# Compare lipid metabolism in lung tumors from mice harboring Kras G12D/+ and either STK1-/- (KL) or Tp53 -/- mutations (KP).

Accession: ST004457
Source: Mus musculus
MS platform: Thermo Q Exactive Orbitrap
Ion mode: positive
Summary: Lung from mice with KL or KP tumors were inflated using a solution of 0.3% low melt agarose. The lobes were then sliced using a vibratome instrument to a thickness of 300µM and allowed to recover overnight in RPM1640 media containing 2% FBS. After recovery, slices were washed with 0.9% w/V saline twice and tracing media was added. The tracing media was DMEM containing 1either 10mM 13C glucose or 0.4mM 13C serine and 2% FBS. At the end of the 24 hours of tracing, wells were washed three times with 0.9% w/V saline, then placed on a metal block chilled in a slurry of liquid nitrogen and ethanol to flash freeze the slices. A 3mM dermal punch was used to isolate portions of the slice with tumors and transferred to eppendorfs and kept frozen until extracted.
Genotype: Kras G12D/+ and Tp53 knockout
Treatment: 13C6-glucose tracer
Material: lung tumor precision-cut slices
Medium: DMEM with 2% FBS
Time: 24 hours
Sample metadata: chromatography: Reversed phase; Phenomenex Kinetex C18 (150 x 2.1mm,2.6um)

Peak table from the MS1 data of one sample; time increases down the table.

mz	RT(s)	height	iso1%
1642.110	672	9.1e5	82
1453.047	672	4.5e6	93
1660.088	672	1.2e6	123
933.545	672	1.2e6	61
763.559	672	1.0e6	-
1613.092	672	7.2e5	-
914.573	673	5.8e6	42
677.559	673	4.2e6	37
765.537	673	2.5e6	-
777.574	673	2.4e6	46
1636.088	673	2.2e6	96
937.621	673	1.4e6	53
662.475	673	1.1e6	-
771.559	673	8.0e5	-
821.604	673	6.9e5	-
833.563	673	3.8e6	52
774.564	673	1.9e6	46
920.594	673	7.8e5	46
622.480	673	7.3e5	-
1767.147	673	7.3e5	172
1783.151	673	7.1e5	144
889.619	674	1.2e6	-
603.292	674	1.2e6	-
1774.120	674	7.1e6	96
810.567	674	5.9e6	-
896.594	674	4.0e6	55
640.577	674	2.3e6	-
641.581	674	2.1e6	-
642.584	674	1.9e6	-
638.571	674	1.7e6	-
583.324	674	1.7e6	28
1650.087	674	1.4e6	-
872.594	674	1.2e6	48
736.548	674	1.2e6	-
902.614	674	1.1e6	80
636.564	674	1.1e6	-
819.597	674	9.2e5	78
764.506	674	8.0e5	-
646.598	674	8.0e5	-
812.573	674	7.8e5	-
857.565	674	7.6e5	-
622.572	674	7.2e5	-
1591.080	674	6.8e5	86
893.584	675	6.8e6	42
913.620	675	5.1e6	63
852.553	675	2.6e6	51
745.577	675	1.9e6	-
1791.146	675	1.8e6	84
738.554	675	1.7e6	-
737.551	675	1.7e6	-
644.591	675	1.6e6	48
643.587	675	1.3e6	-
635.561	675	1.3e6	-
901.611	675	1.2e6	-
645.544	675	7.9e5	-
1750.120	676	3.4e6	103
882.570	676	1.9e6	48
926.807	676	1.7e6	31
918.637	676	1.5e6	80
686.512	676	1.1e6	-
735.572	676	1.0e6	-
923.653	676	7.9e5	-
620.566	676	6.9e6	40
809.605	676	4.2e6	52
741.564	676	2.8e6	63
739.558	676	2.1e6	-
639.574	676	1.9e6	-
637.567	676	1.8e6	-
675.589	677	6.3e6	37
971.786	677	3.0e6	42
854.554	677	2.3e6	81
740.561	677	2.1e6	-
827.663	677	1.2e6	59
869.583	677	1.0e6	-
987.905	677	8.5e5	63
1757.143	677	7.9e5	-
594.485	677	7.4e5	-
923.779	677	7.0e5	-
692.593	677	1.3e6	-
513.537	677	8.9e5	-
870.754	678	6.4e6	60
831.559	678	6.0e6	64
909.545	678	4.1e6	62
794.553	678	3.4e6	46
789.573	678	3.0e6	52
787.567	678	2.4e6	-
785.561	678	2.2e6	-
835.580	678	1.2e6	-
740.523	678	8.0e5	-
828.553	678	3.6e6	55
901.804	678	3.6e6	39
1723.100	678	2.2e6	85
512.197	678	1.6e6	-
1675.100	678	1.5e6	115
1261.814	678	8.5e5	-
568.529	678	8.2e5	-
700.549	679	4.3e6	-
846.594	679	2.4e6	53
786.564	679	1.9e6	-
649.401	679	1.8e6	34
